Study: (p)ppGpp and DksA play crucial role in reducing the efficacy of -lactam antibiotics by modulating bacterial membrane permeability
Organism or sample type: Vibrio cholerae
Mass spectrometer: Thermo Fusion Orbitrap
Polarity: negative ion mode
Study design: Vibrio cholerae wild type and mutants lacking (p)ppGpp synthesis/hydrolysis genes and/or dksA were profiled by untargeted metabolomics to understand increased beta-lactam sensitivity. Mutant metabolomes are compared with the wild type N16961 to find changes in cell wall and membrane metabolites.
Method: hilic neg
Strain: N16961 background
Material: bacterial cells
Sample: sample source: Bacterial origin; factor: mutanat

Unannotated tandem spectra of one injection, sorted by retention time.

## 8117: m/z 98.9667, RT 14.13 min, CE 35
59.0134	50
60.9926	100
64.9392	21
68.0357	22

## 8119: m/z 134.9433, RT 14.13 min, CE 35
59.0134	100
65.0143	48

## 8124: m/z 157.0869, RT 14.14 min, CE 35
59.0135	100

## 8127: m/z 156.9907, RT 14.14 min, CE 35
59.0135	100

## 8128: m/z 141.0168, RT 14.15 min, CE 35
59.0135	100

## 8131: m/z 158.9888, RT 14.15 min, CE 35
59.0135	100
60.0167	2
61.0176	5
116.9717	2
144.9878	2

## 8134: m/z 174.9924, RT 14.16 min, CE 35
51.0996	20
59.0135	100
59.8990	18
65.2934	20
77.2090	19
79.8250	19
83.3791	19
85.3860	20
93.2079	20
154.5158	22

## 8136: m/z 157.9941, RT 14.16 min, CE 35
59.0135	100
60.0168	34
60.3490	2
62.2429	2
63.5537	2
65.7145	2
66.8679	2
69.7302	2
70.7810	2
122.0075	2

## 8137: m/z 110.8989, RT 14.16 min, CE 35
51.0405	65
66.0344	100
69.0876	71

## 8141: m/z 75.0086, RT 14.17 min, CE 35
74.2206	69
75.0082	100

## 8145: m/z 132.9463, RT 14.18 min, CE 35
52.6656	14
59.0135	100
71.4142	15
77.9911	14
78.5029	20
82.6987	14
84.2939	17

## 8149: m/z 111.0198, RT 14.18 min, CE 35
63.0457	46
70.9541	51
78.9914	48
88.1009	50
111.0193	100
